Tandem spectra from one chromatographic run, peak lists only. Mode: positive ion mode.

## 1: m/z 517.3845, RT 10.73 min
# mz | RelativeIntensity [%]
107.0467 | 12
177.0887 | 16
178.0898 | 11
239.0876 | 100
240.0929 | 19
441.3038 | 12
477.3076 | 19
514.4937 | 10
515.2975 | 13
517.3847 | 55

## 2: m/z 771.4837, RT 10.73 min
# mz | RelativeIntensity [%]
158.9660 | 14
226.9537 | 34
430.9154 | 18
498.8971 | 17
545.4726 | 10
566.8841 | 11
634.8827 | 10
767.4937 | 13
769.5200 | 15
771.4861 | 100

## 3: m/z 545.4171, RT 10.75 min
# mz | RelativeIntensity [%]
205.1198 | 27
223.1284 | 11
291.1902 | 12
341.2328 | 11
441.4222 | 9
475.3388 | 10
502.4902 | 11
543.3955 | 12
543.8747 | 10
545.4171 | 100

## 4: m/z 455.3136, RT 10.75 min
# mz | RelativeIntensity [%]
144.1080 | 9
175.0178 | 18
184.8913 | 10
229.8536 | 11
411.2957 | 10
415.3150 | 15
434.4542 | 10
442.3970 | 10
452.2256 | 12
455.3127 | 100

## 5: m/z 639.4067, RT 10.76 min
# mz | RelativeIntensity [%]
197.1305 | 10
214.1484 | 8
569.3166 | 12
636.4406 | 11
636.5069 | 11
637.3648 | 10
637.4633 | 8
637.5020 | 11
637.5357 | 7
639.4057 | 100

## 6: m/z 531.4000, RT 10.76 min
# mz | RelativeIntensity [%]
133.0884 | 7
294.9345 | 7
323.7387 | 8
462.4104 | 6
528.4233 | 8
529.3141 | 25
529.3752 | 8
529.4515 | 7
529.8152 | 8
531.4013 | 100

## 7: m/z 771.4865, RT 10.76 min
# mz | RelativeIntensity [%]
226.9517 | 44
362.9239 | 11
430.9115 | 15
498.8921 | 16
634.8875 | 17
671.4597 | 15
672.4642 | 16
706.4301 | 13
769.4977 | 19
771.4845 | 100

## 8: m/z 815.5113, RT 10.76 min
# mz | RelativeIntensity [%]
131.1052 | 10
226.9551 | 12
242.9308 | 11
317.2364 | 11
362.9275 | 10
482.3112 | 10
607.3923 | 10
616.3720 | 11
665.4331 | 9
815.5107 | 100

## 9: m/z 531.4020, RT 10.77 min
# mz | RelativeIntensity [%]
158.9627 | 5
226.9516 | 12
255.0745 | 3
461.4352 | 3
529.3157 | 4
529.3847 | 11
529.4698 | 4
529.5566 | 3
529.8130 | 7
531.4012 | 100

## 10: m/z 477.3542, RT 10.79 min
# mz | RelativeIntensity [%]
201.0959 | 28
228.2332 | 28
256.1692 | 34
256.2630 | 39
419.3224 | 28
459.3088 | 30
459.3440 | 55
475.2925 | 34
475.3327 | 36
477.3539 | 100

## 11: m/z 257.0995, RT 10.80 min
# mz | RelativeIntensity [%]
118.0911 | 4
123.9386 | 4
133.0860 | 4
137.0924 | 4
189.0827 | 3
194.9180 | 4
207.1724 | 4
228.7866 | 5
255.1611 | 4
257.0997 | 100

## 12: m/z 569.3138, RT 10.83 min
# mz | RelativeIntensity [%]
167.0451 | 14
226.9528 | 34
294.9368 | 21
362.9233 | 26
363.9255 | 13
430.9149 | 12
566.6294 | 16
567.3113 | 12
567.4111 | 49
569.3120 | 100

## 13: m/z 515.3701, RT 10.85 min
# mz | RelativeIntensity [%]
159.0779 | 8
226.9533 | 10
239.0891 | 30
243.9396 | 7
415.3179 | 69
416.3207 | 40
429.3305 | 23
480.5057 | 7
513.4033 | 6
515.3697 | 100

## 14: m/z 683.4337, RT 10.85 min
# mz | RelativeIntensity [%]
189.0898 | 9
226.9539 | 10
372.2619 | 9
468.2937 | 9
679.4394 | 12
681.3742 | 9
681.4233 | 13
681.4548 | 19
681.5347 | 11
683.4329 | 100

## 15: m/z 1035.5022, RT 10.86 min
# mz | RelativeIntensity [%]
226.9503 | 17
363.9416 | 8
440.9553 | 7
441.3030 | 8
454.5026 | 8
485.8859 | 7
565.2095 | 11
615.9737 | 7
971.8542 | 7
1035.5098 | 100

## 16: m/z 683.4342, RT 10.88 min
# mz | RelativeIntensity [%]
226.9527 | 8
279.1661 | 7
354.9275 | 10
366.3223 | 8
437.3019 | 7
607.4040 | 9
657.7666 | 10
681.4114 | 12
681.4611 | 10
683.4356 | 100

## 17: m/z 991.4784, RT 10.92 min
# mz | RelativeIntensity [%]
166.1563 | 5
189.0857 | 6
226.9494 | 9
237.2415 | 6
280.1471 | 5
305.1701 | 5
362.9257 | 8
726.4500 | 5
891.3990 | 7
991.4774 | 100

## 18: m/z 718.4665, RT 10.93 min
# mz | RelativeIntensity [%]
121.0992 | 55
226.9511 | 54
667.2114 | 48
681.9448 | 76
714.6379 | 47
715.4248 | 59
715.4337 | 100
716.4168 | 48
716.5749 | 68
716.7902 | 55

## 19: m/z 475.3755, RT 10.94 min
# mz | RelativeIntensity [%]
117.0962 | 7
133.0849 | 9
196.1398 | 6
226.9518 | 6
271.0841 | 7
472.3537 | 7
473.2926 | 7
473.3505 | 21
473.4942 | 7
475.3751 | 100

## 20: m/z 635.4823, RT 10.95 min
# mz | RelativeIntensity [%]
158.9647 | 43
199.0942 | 21
226.9514 | 60
362.9272 | 63
430.9126 | 51
505.3470 | 35
569.3138 | 22
633.4103 | 19
633.4847 | 24
635.4820 | 100

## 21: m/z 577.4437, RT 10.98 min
# mz | RelativeIntensity [%]
158.9598 | 6
176.9862 | 5
279.2005 | 6
439.8296 | 5
574.4374 | 6
574.4996 | 6
575.3722 | 5
575.4205 | 7
575.4688 | 13
577.4405 | 100

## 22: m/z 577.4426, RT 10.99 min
# mz | RelativeIntensity [%]
173.0847 | 3
226.9507 | 3
273.2549 | 3
279.1956 | 3
304.9779 | 3
441.2941 | 3
574.4411 | 3
575.3871 | 5
575.4259 | 4
577.4432 | 100

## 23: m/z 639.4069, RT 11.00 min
# mz | RelativeIntensity [%]
111.1186 | 10
186.0847 | 14
200.9467 | 13
226.9533 | 14
492.8372 | 11
569.3083 | 36
583.8658 | 11
636.4241 | 26
637.4272 | 16
639.4104 | 100

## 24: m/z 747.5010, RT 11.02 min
# mz | RelativeIntensity [%]
158.9638 | 15
286.2564 | 13
415.3289 | 14
416.3384 | 13
469.2751 | 34
470.2793 | 16
643.4696 | 21
745.4119 | 14
745.5597 | 23
747.5052 | 100

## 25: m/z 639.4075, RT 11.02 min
# mz | RelativeIntensity [%]
279.1755 | 8
284.2597 | 7
438.2280 | 11
569.3132 | 10
569.4561 | 18
620.9119 | 7
636.4203 | 22
636.5117 | 11
637.4286 | 19
639.4089 | 100

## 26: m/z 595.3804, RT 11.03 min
# mz | RelativeIntensity [%]
108.0828 | 10
158.9615 | 12
184.8919 | 12
226.9496 | 12
252.8768 | 14
525.2894 | 10
526.2958 | 18
593.3516 | 10
593.3972 | 12
595.3815 | 100

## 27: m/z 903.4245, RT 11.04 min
# mz | RelativeIntensity [%]
158.9666 | 13
208.1383 | 7
226.9486 | 24
265.2527 | 7
438.5011 | 18
441.2917 | 18
747.5125 | 7
770.8520 | 10
899.5926 | 8
903.4207 | 100

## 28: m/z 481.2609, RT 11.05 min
# mz | RelativeIntensity [%]
129.9928 | 9
189.0614 | 8
257.2748 | 8
275.1651 | 7
441.2966 | 20
442.3107 | 13
459.0681 | 7
479.2448 | 26
479.3102 | 11
481.2598 | 100

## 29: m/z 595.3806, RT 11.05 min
# mz | RelativeIntensity [%]
312.2463 | 11
402.9497 | 10
509.2613 | 9
525.2810 | 20
526.2922 | 12
592.4089 | 12
593.3330 | 10
593.4160 | 15
593.4711 | 10
595.3813 | 100

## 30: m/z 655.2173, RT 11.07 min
# mz | RelativeIntensity [%]
135.0246 | 11
153.0725 | 11
181.0672 | 100
182.0721 | 9
435.1613 | 18
651.4962 | 8
653.4226 | 11
653.4896 | 8
653.5293 | 10
655.2159 | 49

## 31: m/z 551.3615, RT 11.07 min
# mz | RelativeIntensity [%]
263.0853 | 5
282.3189 | 5
481.2608 | 14
485.2951 | 5
513.2917 | 8
548.3621 | 5
548.4639 | 6
549.3505 | 14
549.4312 | 6
551.3596 | 100

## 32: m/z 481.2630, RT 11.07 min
# mz | RelativeIntensity [%]
167.0367 | 8
198.1231 | 7
254.2860 | 7
307.3839 | 8
397.1577 | 7
441.2967 | 29
442.3023 | 14
464.3839 | 7
479.2393 | 11
481.2611 | 100

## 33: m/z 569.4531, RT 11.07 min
# mz | RelativeIntensity [%]
210.1069 | 27
226.9512 | 100
273.1844 | 27
444.3148 | 29
517.2448 | 28
566.6249 | 30
567.2999 | 32
567.3815 | 33
567.4474 | 69
569.4462 | 64

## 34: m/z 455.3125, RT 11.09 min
# mz | RelativeIntensity [%]
103.0020 | 4
321.9558 | 4
331.1627 | 4
395.4293 | 4
413.3646 | 5
419.2045 | 4
453.3340 | 7
453.4984 | 100

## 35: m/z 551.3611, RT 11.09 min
# mz | RelativeIntensity [%]
209.0660 | 7
307.1790 | 10
441.3222 | 18
465.3440 | 6
475.4056 | 9
476.4062 | 7
481.3791 | 7
497.3955 | 100
498.3974 | 13
499.3935 | 8

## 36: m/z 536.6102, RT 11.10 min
# mz | RelativeIntensity [%]
135.1552 | 63
142.9732 | 72
233.8477 | 52
264.9980 | 48
266.0239 | 100
282.3492 | 49
325.8990 | 61
453.2973 | 77
492.3509 | 53
534.6139 | 88

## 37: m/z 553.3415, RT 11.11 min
# mz | RelativeIntensity [%]
497.3970 | 100
498.4017 | 38
499.4041 | 7
550.7573 | 6
551.4866 | 34

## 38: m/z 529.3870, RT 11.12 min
# mz | RelativeIntensity [%]
219.1517 | 50
227.0041 | 89
231.2682 | 54
261.1954 | 52
331.2686 | 61
333.2932 | 59
389.3643 | 60
526.4210 | 96
527.4255 | 100
527.6517 | 74

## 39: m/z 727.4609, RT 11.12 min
# mz | RelativeIntensity [%]
219.1500 | 100
349.2806 | 57
524.9522 | 63
589.5333 | 55
590.6212 | 53
622.6368 | 52
682.6292 | 54
686.6107 | 72
725.5790 | 59
725.6777 | 55

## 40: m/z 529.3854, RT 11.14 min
# mz | RelativeIntensity [%]
90.9829 | 6
120.9920 | 7
226.9526 | 20
257.1197 | 6
350.8779 | 6
359.3086 | 6
389.2620 | 13
526.2934 | 16
527.4079 | 8
529.3872 | 100

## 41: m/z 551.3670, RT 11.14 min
# mz | RelativeIntensity [%]
138.1036 | 7
166.0897 | 8
173.0794 | 8
441.2199 | 10
481.2588 | 10
497.2826 | 20
548.4614 | 9
548.5861 | 11
549.4150 | 10
551.3649 | 100

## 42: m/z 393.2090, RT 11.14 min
# mz | RelativeIntensity [%]
82.0104 | 5
155.1072 | 4
158.9625 | 4
226.9528 | 9
322.2482 | 14
323.2593 | 8
353.1557 | 4
384.4635 | 4
391.2758 | 4
393.2095 | 100

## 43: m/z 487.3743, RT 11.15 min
# mz | RelativeIntensity [%]
92.8739 | 10
119.0840 | 9
122.1110 | 10
184.8893 | 9
214.1516 | 8
259.2624 | 9
419.2514 | 9
485.2894 | 19
485.7899 | 46
487.3743 | 100

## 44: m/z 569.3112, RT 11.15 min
# mz | RelativeIntensity [%]
142.9384 | 13
158.9643 | 26
226.9515 | 28
327.3482 | 14
329.2270 | 13
362.9225 | 44
430.9059 | 34
567.3055 | 12
567.4005 | 19
569.3137 | 100

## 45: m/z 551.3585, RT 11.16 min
# mz | RelativeIntensity [%]
417.3073 | 41
465.3500 | 48
481.3621 | 100
497.3846 | 73
512.4387 | 42
548.5856 | 84
549.4169 | 59
549.4677 | 69
549.5392 | 62
549.5839 | 88

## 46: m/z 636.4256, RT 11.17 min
# mz | RelativeIntensity [%]
158.9994 | 44
226.9992 | 100
363.0047 | 80
431.0064 | 47
569.4347 | 48
617.6115 | 36
633.5925 | 43
634.5415 | 66
634.5802 | 69
634.6232 | 50

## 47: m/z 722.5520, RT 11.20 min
# mz | RelativeIntensity [%]
227.0026 | 50
394.3374 | 48
561.6386 | 50
685.5905 | 78
698.9302 | 49
707.8834 | 50
718.9708 | 67
719.6531 | 63
719.9760 | 100
720.9737 | 66

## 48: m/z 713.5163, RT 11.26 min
# mz | RelativeIntensity [%]
531.6334 | 38
593.0735 | 41
604.7460 | 46
696.7608 | 38
696.8764 | 39
710.8170 | 91
710.8587 | 51
711.7320 | 100
711.7902 | 57
711.8611 | 63

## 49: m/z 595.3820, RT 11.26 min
# mz | RelativeIntensity [%]
159.0325 | 58
168.1656 | 33
227.0459 | 100
313.3234 | 61
492.7469 | 35
525.5049 | 73
548.6071 | 35
593.6214 | 36
593.6705 | 72
593.7430 | 50

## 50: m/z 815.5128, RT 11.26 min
# mz | RelativeIntensity [%]
150.1925 | 57
227.0469 | 64
354.2386 | 55
512.5529 | 57
703.8145 | 66
770.6030 | 56
790.5244 | 58
790.8589 | 100
813.8479 | 56
813.9210 | 81

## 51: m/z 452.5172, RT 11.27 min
# mz | RelativeIntensity [%]
159.0333 | 100
201.2244 | 62
213.1198 | 73
233.0171 | 73
314.3297 | 92
315.2869 | 75
391.4821 | 85
413.4488 | 62
449.5445 | 68
450.4525 | 75

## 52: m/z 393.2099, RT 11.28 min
# mz | RelativeIntensity [%]
125.1139 | 39
159.0286 | 77
227.0453 | 100
257.1756 | 35
266.2602 | 40
303.2697 | 37
327.1679 | 42
351.3080 | 44
376.3768 | 44
391.3633 | 82

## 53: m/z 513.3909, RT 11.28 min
# mz | RelativeIntensity [%]
193.2040 | 20
235.1949 | 100
236.1984 | 30
423.6800 | 12
469.5625 | 18
470.5721 | 14
510.7740 | 22
511.0543 | 14
511.4923 | 17
511.7809 | 13

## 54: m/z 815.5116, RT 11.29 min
# mz | RelativeIntensity [%]
150.1920 | 63
199.2136 | 51
227.0504 | 65
378.2173 | 64
515.5372 | 59
542.3873 | 57
789.8798 | 86
790.5622 | 100
794.4880 | 56
813.8832 | 66

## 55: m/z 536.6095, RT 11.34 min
# mz | RelativeIntensity [%]
130.0472 | 60
162.9431 | 57
176.1523 | 66
266.0811 | 86
492.7526 | 82
533.5936 | 61
533.6500 | 76
534.5725 | 67
534.6567 | 61
534.7322 | 100

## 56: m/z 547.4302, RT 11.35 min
# mz | RelativeIntensity [%]
261.2453 | 22
360.3871 | 22
450.5369 | 23
481.4664 | 76
544.6729 | 30
544.7744 | 33
545.5567 | 26
545.6002 | 52
545.6498 | 100
545.7797 | 35

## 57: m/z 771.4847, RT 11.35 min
# mz | RelativeIntensity [%]
227.0487 | 100
363.0866 | 26
431.0977 | 52
499.1115 | 59
567.1299 | 71
634.6792 | 28
634.7706 | 36
635.1489 | 26
754.5293 | 25
769.8415 | 32

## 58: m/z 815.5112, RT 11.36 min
# mz | RelativeIntensity [%]
150.1955 | 88
165.1690 | 62
227.0492 | 84
398.0952 | 75
412.4536 | 59
492.7821 | 65
790.5466 | 59
812.9108 | 100
813.9091 | 82
814.0012 | 93

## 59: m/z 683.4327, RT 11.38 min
# mz | RelativeIntensity [%]
95.1275 | 62
278.9589 | 60
479.5794 | 59
607.6769 | 64
613.6115 | 67
621.7579 | 60
658.0513 | 62
680.7670 | 100
681.7258 | 68
681.7656 | 97

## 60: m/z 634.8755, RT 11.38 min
# mz | RelativeIntensity [%]
133.1431 | 22
159.0322 | 39
227.0485 | 100
363.0844 | 74
431.0991 | 31
499.1168 | 22
569.5523 | 22
631.7271 | 28
632.6639 | 28
632.7470 | 47

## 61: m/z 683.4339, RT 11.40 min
# mz | RelativeIntensity [%]
259.2698 | 40
390.4146 | 40
588.6640 | 49
605.6784 | 80
613.5939 | 58
614.5974 | 42
636.8022 | 47
658.3716 | 40
680.7385 | 59
681.7433 | 100

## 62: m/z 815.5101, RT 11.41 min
# mz | RelativeIntensity [%]
107.1333 | 86
236.2488 | 80
284.3268 | 84
470.1305 | 78
613.6082 | 80
746.4785 | 75
789.8512 | 97
812.8109 | 92
813.0325 | 95
813.7993 | 100

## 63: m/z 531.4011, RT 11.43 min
# mz | RelativeIntensity [%]
159.0353 | 20
191.1865 | 95
209.2016 | 23
227.0520 | 26
253.2112 | 100
254.2142 | 17
305.3065 | 16
529.5417 | 31
529.6385 | 16
529.7779 | 20

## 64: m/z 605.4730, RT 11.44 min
# mz | RelativeIntensity [%]
201.2238 | 22
227.0547 | 21
337.0642 | 26
347.4073 | 27
509.5857 | 17
520.7975 | 22
566.6843 | 18
586.7007 | 17
603.6147 | 20
603.7180 | 100

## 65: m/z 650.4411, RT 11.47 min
# mz | RelativeIntensity [%]
173.1559 | 31
211.1482 | 38
227.0465 | 47
518.6163 | 37
559.6387 | 51
560.6498 | 32
630.7587 | 38
647.7601 | 95
648.7037 | 88
648.7591 | 100

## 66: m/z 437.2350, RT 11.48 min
# mz | RelativeIntensity [%]
179.8818 | 58
203.8086 | 52
229.1625 | 53
315.2984 | 58
371.3311 | 71
385.3590 | 62
397.4136 | 53
434.4731 | 83
435.4372 | 60
435.4749 | 100

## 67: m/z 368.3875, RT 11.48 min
# mz | RelativeIntensity [%]
80.0813 | 81
106.1143 | 75
160.1906 | 72
162.1188 | 79
227.2205 | 74
227.2830 | 74
261.2430 | 89
301.2971 | 100
305.3048 | 82
320.9973 | 77

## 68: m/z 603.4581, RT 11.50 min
# mz | RelativeIntensity [%]
159.0352 | 44
164.9917 | 75
293.3374 | 43
310.2780 | 43
389.3985 | 47
437.4267 | 58
470.1371 | 44
551.7138 | 58
601.6965 | 70
601.7413 | 100

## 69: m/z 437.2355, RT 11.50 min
# mz | RelativeIntensity [%]
122.1459 | 92
171.0802 | 73
186.9831 | 70
206.1685 | 73
266.0721 | 64
397.1835 | 80
434.4329 | 100
434.4703 | 69
435.3967 | 69
435.4273 | 69

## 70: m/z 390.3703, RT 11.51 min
# mz | RelativeIntensity [%]
177.1874 | 52
255.2259 | 62
259.2231 | 51
268.3043 | 48
301.2559 | 52
342.2265 | 53
371.3858 | 100
387.3703 | 48
388.3581 | 62
388.4681 | 50

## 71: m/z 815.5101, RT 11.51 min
# mz | RelativeIntensity [%]
266.0721 | 100
266.1598 | 62
324.3694 | 61
476.5211 | 75
598.6295 | 67
731.7889 | 61
811.8127 | 67
813.7491 | 66
813.8200 | 65
813.9390 | 92

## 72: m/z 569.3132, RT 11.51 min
# mz | RelativeIntensity [%]
159.0305 | 60
161.0964 | 32
227.0515 | 100
319.3801 | 36
363.0793 | 77
522.7778 | 34
566.7344 | 53
566.8591 | 42
567.5967 | 35
567.6752 | 51

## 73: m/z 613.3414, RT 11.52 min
# mz | RelativeIntensity [%]
227.0459 | 41
506.8020 | 44
561.6144 | 46
594.6840 | 51
609.6690 | 47
609.7129 | 43
610.6619 | 95
610.7010 | 61
610.7495 | 50
611.6827 | 100

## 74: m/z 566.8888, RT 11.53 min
# mz | RelativeIntensity [%]
158.9982 | 98
191.2263 | 29
226.9996 | 100
228.0000 | 34
295.0005 | 53
329.7674 | 29
363.0087 | 52
431.0070 | 57
564.7316 | 30
565.3255 | 31

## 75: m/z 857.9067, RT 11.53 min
# mz | RelativeIntensity [%]
227.0009 | 100
441.3881 | 57
567.0021 | 58
685.5934 | 46
853.7567 | 59
854.7618 | 51
855.6738 | 55
855.7722 | 55
855.8591 | 52
856.1140 | 48

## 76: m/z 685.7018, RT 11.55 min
# mz | RelativeIntensity [%]
163.1067 | 7
301.2334 | 8
431.0071 | 8
492.4125 | 7
605.5497 | 9
665.5870 | 8
682.6180 | 7
683.5794 | 100
683.7003 | 11
684.0555 | 8

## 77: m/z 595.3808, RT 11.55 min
# mz | RelativeIntensity [%]
226.9965 | 57
341.2805 | 54
363.0139 | 51
509.3879 | 58
525.3976 | 55
554.5747 | 55
555.5665 | 65
593.5270 | 48
593.5947 | 54
593.6299 | 100

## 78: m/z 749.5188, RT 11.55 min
# mz | RelativeIntensity [%]
211.2464 | 27
227.0022 | 44
469.3758 | 62
470.3824 | 28
521.4158 | 25
683.5720 | 30
747.0065 | 100
747.7218 | 39
747.9064 | 35
748.0093 | 90

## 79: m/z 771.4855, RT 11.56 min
# mz | RelativeIntensity [%]
158.9994 | 28
226.9995 | 100
431.0050 | 54
499.0140 | 56
567.0131 | 37
618.5825 | 24
635.0080 | 34
646.5402 | 24
767.6761 | 33
769.7950 | 36

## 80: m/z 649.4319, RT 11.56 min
# mz | RelativeIntensity [%]
175.1758 | 46
207.1455 | 37
400.4806 | 41
563.4856 | 37
628.1888 | 40
639.3079 | 38
646.5387 | 48
646.6149 | 66
647.6359 | 100
647.6907 | 53

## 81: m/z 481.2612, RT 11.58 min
# mz | RelativeIntensity [%]
187.0945 | 26
345.9765 | 34
357.2027 | 42
411.3304 | 31
441.3895 | 100
442.3928 | 34
478.3475 | 26
478.4302 | 29
478.5173 | 28
479.5498 | 26

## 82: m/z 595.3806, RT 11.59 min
# mz | RelativeIntensity [%]
158.9955 | 30
492.6573 | 39
525.3969 | 100
553.5685 | 70
555.5623 | 39
592.5605 | 32
592.6370 | 32
593.4324 | 44
593.5767 | 31
593.6139 | 31

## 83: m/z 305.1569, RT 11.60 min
# mz | RelativeIntensity [%]
169.0314 | 30
185.1641 | 46
259.1346 | 30
278.1350 | 28
303.1755 | 71
303.2065 | 100

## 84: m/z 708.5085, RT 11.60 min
# mz | RelativeIntensity [%]
439.2950 | 52
495.3696 | 100
496.3727 | 44
497.3742 | 23
551.4423 | 70
607.5147 | 32
608.5163 | 29
663.5894 | 61
664.5973 | 46
706.6216 | 22

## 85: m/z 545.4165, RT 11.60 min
# mz | RelativeIntensity [%]
133.1168 | 48
157.1198 | 45
229.1653 | 100
230.1786 | 81
252.9400 | 46
274.2350 | 48
363.2440 | 81
381.3740 | 65
543.4408 | 58
543.5523 | 58

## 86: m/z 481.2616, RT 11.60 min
# mz | RelativeIntensity [%]
215.1273 | 57
311.2772 | 60
348.2020 | 60
393.3498 | 59
437.3148 | 58
441.3875 | 68
441.4344 | 64
442.3926 | 98
443.4112 | 58
479.3486 | 100

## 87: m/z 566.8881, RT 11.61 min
# mz | RelativeIntensity [%]
158.9978 | 100
207.1787 | 36
226.9987 | 51
228.0053 | 35
294.9973 | 30
363.0038 | 92
373.8013 | 26
431.0087 | 69
522.6694 | 31
523.6657 | 31

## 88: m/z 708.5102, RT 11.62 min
# mz | RelativeIntensity [%]
439.2988 | 21
440.3019 | 8
495.3734 | 100
496.3793 | 22
551.4495 | 45
552.4548 | 20
607.5250 | 18
663.6000 | 54
664.6010 | 24
665.5992 | 7

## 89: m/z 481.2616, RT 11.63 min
# mz | RelativeIntensity [%]
227.2051 | 61
256.3215 | 57
407.2869 | 63
411.3178 | 85
420.4305 | 63
441.3951 | 100
442.3981 | 83
443.4205 | 57
478.2820 | 72
479.4168 | 95

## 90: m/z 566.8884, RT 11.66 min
# mz | RelativeIntensity [%]
158.9653 | 66
226.9528 | 100
227.9535 | 19
294.9425 | 20
362.9293 | 92
430.9185 | 60
498.9152 | 23
522.5618 | 22
564.4469 | 21
565.3634 | 24

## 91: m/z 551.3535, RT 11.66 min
# mz | RelativeIntensity [%]
188.1114 | 9
212.1047 | 10
384.2047 | 9
465.2389 | 13
481.2650 | 22
534.5761 | 14
548.5831 | 12
548.8618 | 10
548.8944 | 9
551.3566 | 100

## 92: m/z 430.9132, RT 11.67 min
# mz | RelativeIntensity [%]
149.0617 | 10
159.0034 | 11
226.9379 | 9
227.0116 | 100
229.0206 | 9
266.0327 | 8
320.9527 | 9
367.4341 | 8
397.8175 | 8
428.3401 | 10

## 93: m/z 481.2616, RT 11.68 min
# mz | RelativeIntensity [%]
144.0736 | 53
229.0237 | 54
251.1975 | 51
268.1700 | 43
341.1595 | 45
347.2379 | 56
413.3788 | 46
421.5166 | 43
441.4070 | 100
478.4179 | 51

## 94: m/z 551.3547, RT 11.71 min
# mz | RelativeIntensity [%]
153.1290 | 36
308.1342 | 35
425.4266 | 40
481.5068 | 100
482.5102 | 40
492.7982 | 36
508.8041 | 92
548.6325 | 55
548.8600 | 38
549.6092 | 67

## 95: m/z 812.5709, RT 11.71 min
# mz | RelativeIntensity [%]
135.1748 | 44
205.1931 | 34
227.0651 | 41
365.4249 | 30
456.4775 | 31
538.1842 | 41
685.7759 | 30
809.6143 | 87
809.9456 | 68
810.2886 | 100

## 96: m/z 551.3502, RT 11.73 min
# mz | RelativeIntensity [%]
67.9588 | 25
419.7408 | 28
425.4209 | 34
481.5020 | 100
482.5088 | 56
492.8040 | 34
508.8064 | 57
509.8008 | 46
548.7169 | 47
549.6960 | 40

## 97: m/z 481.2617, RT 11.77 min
# mz | RelativeIntensity [%]
173.1724 | 32
303.2276 | 36
307.3389 | 31
417.9225 | 45
441.5183 | 100
442.5126 | 55
478.4154 | 34
479.0165 | 34
479.5783 | 35
479.6790 | 38

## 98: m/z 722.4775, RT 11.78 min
# mz | RelativeIntensity [%]
227.0682 | 7
266.0985 | 6
681.8220 | 10
685.7821 | 100
686.7867 | 36
718.8490 | 7
719.1827 | 16
720.1912 | 10
720.8457 | 6
720.8888 | 7

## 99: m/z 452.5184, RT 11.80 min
# mz | RelativeIntensity [%]
229.0166 | 80
317.1789 | 91
318.0018 | 93
382.2845 | 73
394.3099 | 76
405.3746 | 84
411.2510 | 80
419.3597 | 85
449.8970 | 100
450.3544 | 82

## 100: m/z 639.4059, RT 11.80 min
# mz | RelativeIntensity [%]
130.0285 | 32
271.2383 | 31
379.2840 | 48
569.4686 | 42
635.6963 | 33
636.5839 | 81
636.6658 | 33
637.5831 | 100
637.6324 | 64
637.6512 | 41

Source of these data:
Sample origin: Cyanobacteria
MS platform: maXis
Preparation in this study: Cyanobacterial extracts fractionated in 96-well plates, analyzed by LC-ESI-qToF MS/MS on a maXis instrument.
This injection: method: LC-ESI-qToF MS/MS, maXis
Study: Cyanobacteria
Repository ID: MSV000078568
